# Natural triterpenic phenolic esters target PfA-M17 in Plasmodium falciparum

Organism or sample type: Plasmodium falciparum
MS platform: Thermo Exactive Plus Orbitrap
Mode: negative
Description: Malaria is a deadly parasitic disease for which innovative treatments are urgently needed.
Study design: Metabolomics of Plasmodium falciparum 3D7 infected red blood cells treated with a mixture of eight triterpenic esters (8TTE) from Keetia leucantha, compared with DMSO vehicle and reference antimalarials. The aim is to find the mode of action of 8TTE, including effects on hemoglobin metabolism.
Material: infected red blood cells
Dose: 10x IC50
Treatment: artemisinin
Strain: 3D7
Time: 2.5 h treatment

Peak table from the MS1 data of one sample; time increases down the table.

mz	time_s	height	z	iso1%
141.017	5	4.3e6	-	-
96.970	5	1.1e6	-	-
96.970	7	1.2e6	-	-
141.092	8	6.7e5	-	-
116.929	9	1.1e6	-	-
119.035	9	6.0e5	-	-
119.035	14	6.0e5	-	-
141.017	20	4.2e6	-	-
96.970	22	1.1e6	-	-
119.035	22	5.9e5	-	-
141.092	23	6.5e5	-	-
174.957	24	2.1e6	-	-
217.003	31	2.5e6	-	-
141.017	32	4.0e6	-	-
96.970	36	9.8e5	-	-
116.929	37	1.5e6	-	-
155.002	38	8.6e5	-	-
96.970	39	1.0e6	-	-
141.017	39	4.2e6	-	-
116.929	40	1.5e6	-	-
116.929	42	1.6e6	-	-
141.017	44	4.4e6	-	-
116.929	44	1.7e6	-	-
202.027	49	3.4e6	1	1
236.992	49	1.0e6	1	4
343.037	50	4.3e6	1	31
425.041	50	6.4e5	1	26
142.020	51	1.3e6	-	-
284.029	51	5.7e5	1	30
169.048	51	5.1e5	-	-
507.043	51	5.1e5	1	31
365.032	52	2.9e6	1	11
156.991	52	1.9e6	-	-
141.092	52	7.2e5	-	-
447.035	52	2.5e6	1	18
529.038	52	7.1e5	1	25
119.035	56	7.7e5	-	-
158.989	57	5.8e5	-	-
174.956	58	5.4e5	-	-
119.035	58	9.6e5	-	-
143.021	59	1.6e6	-	-
226.145	59	6.1e5	-	-
223.014	59	5.6e5	-	-
158.989	61	9.0e5	-	-
201.025	61	1.8e6	-	-
201.025	65	1.7e6	-	-
158.989	65	1.3e6	-	-
140.972	65	4.8e5	-	-
141.029	66	8.0e5	-	-
169.048	66	1.2e6	-	-
201.025	67	2.1e6	-	-
141.063	67	9.4e5	-	-
223.015	67	8.8e5	-	-
158.989	68	1.8e6	-	-
381.005	68	5.0e5	1	16
463.009	69	5.6e5	1	24
223.014	69	1.1e6	-	-
305.014	69	7.2e5	-	-
141.034	69	5.5e5	-	-
140.779	69	5.0e5	-	-
305.031	70	6.9e5	-	-
141.012	70	6.2e5	-	-
141.014	70	4.4e6	-	-
158.989	70	2.2e6	-	-
141.005	70	1.7e6	-	-
169.048	70	1.6e6	-	-
141.026	70	1.1e6	-	-
797.041	70	1.1e6	-	-
141.028	71	8.9e5	-	-
764.027	71	5.7e5	2	50
141.020	72	4.3e6	-	-
141.005	72	1.7e6	-	-
223.025	72	1.1e6	1	6
141.030	72	1.1e6	-	-
140.999	72	7.0e5	-	-
715.038	72	3.9e6	-	-
141.040	72	5.4e5	-	-
723.026	72	4.9e5	-	-
158.989	73	3.0e6	-	-
119.035	73	1.3e6	-	-
236.065	73	6.5e5	-	-
227.101	73	5.1e5	-	-
553.037	73	5.0e5	-	-
223.026	74	1.2e6	-	-
223.015	74	1.0e6	-	-
145.098	74	5.1e5	-	-
169.048	74	2.0e6	1	10
140.779	74	9.5e5	-	-
251.051	74	5.0e5	-	-
716.042	75	8.4e5	-	-
127.001	75	7.5e5	-	-
680.957	75	4.9e5	-	-
731.012	76	4.2e6	1	20
418.974	76	3.7e6	1	11
582.980	76	3.6e6	1	15
336.971	76	3.5e6	1	7
500.977	76	3.4e6	1	12
664.983	76	2.5e6	1	15
746.986	76	1.6e6	1	24
254.968	76	6.9e5	1	10
772.014	76	5.9e5	-	-
598.954	76	5.8e5	1	24
184.059	77	4.8e6	1	6
145.062	77	2.9e6	-	-
266.062	77	1.7e6	-	-
348.065	77	1.1e6	-	-
88.040	77	8.8e5	-	-
430.068	77	5.8e5	-	-
102.056	77	3.6e6	1	5
173.104	77	1.4e6	-	-
318.068	77	1.1e6	-	-
334.050	77	8.4e5	-	-
255.107	77	5.7e5	-	-
320.034	77	5.2e5	-	-
238.031	77	4.7e5	-	-
186.038	78	4.4e6	1	5
483.101	78	2.9e6	-	-
321.080	78	2.6e6	1	12
263.097	78	2.6e6	-	-
213.049	78	2.5e6	1	5
156.028	78	2.5e6	-	-
104.035	78	2.4e6	1	6
335.068	78	1.9e6	-	-
201.025	78	1.6e6	-	-
118.051	78	1.6e6	-	-
165.078	78	1.5e6	-	-
309.068	78	1.4e6	1	9
565.104	78	1.2e6	-	-
252.046	78	1.2e6	-	-
417.072	78	1.1e6	-	-
268.041	78	8.7e5	-	-
89.024	78	7.7e5	-	-
499.075	78	6.5e5	-	-
391.071	78	6.4e5	-	-
295.052	78	6.4e5	-	-
217.003	78	5.6e5	-	-
647.107	78	5.0e5	-	-
200.054	78	2.3e6	-	-
161.045	78	1.9e6	-	-
348.121	78	1.3e6	-	-
334.126	78	1.2e6	-	-
222.015	78	1.1e6	-	-
364.116	78	1.0e6	-	-
324.083	78	8.7e5	-	-
141.092	78	8.6e5	-	-
282.119	78	7.7e5	-	-
414.143	78	6.4e5	-	-
391.127	78	6.2e5	-	-
334.105	78	6.1e5	-	-
579.175	78	5.7e5	-	-
212.054	78	4.7e5	-	-
298.114	79	4.4e6	1	8
130.051	79	4.3e6	1	5
325.125	79	4.1e6	1	13
284.099	79	3.8e6	-	-
268.104	79	2.9e6	1	11
392.161	79	2.8e6	1	15
155.002	79	1.3e6	-	-
405.143	79	1.3e6	1	16
113.024	79	1.1e6	-	-
311.110	79	1.1e6	-	-
127.051	79	1.0e6	-	-
254.088	79	8.5e5	-	-
513.146	79	7.0e5	-	-
113.036	79	6.9e5	-	-
378.132	79	6.6e5	-	-
400.092	79	5.9e5	-	-
214.049	79	5.5e5	-	-
369.145	80	2.2e6	1	12
238.089	80	2.1e6	-	-
333.079	80	1.8e6	-	-
713.289	80	7.3e5	1	23
271.106	80	6.3e5	-	-
616.209	80	5.1e5	1	22
368.150	80	4.7e5	-	-
104.035	81	2.2e6	-	-
658.256	81	1.7e6	1	23
101.024	81	9.4e5	-	-
130.051	81	4.1e6	-	-
328.128	81	1.0e6	-	-
236.992	81	1.0e6	1	7
237.193	81	8.1e5	-	-
119.035	82	2.6e6	1	5
89.024	82	2.4e6	1	4
113.024	82	1.4e6	-	-
143.035	82	1.3e6	1	7
600.221	82	6.4e5	1	20
149.045	82	4.8e5	-	-
101.024	82	9.6e5	1	5
477.176	82	6.7e5	1	19
169.046	82	5.9e5	-	-
419.170	82	5.9e5	1	23
131.035	82	5.5e5	-	-
359.120	82	5.1e5	1	14
286.081	82	4.9e5	-	-
236.993	82	4.8e5	1	15
143.035	83	1.1e6	-	-
561.176	83	6.5e5	1	17
237.119	83	5.9e5	-	-
603.224	83	5.3e5	-	-
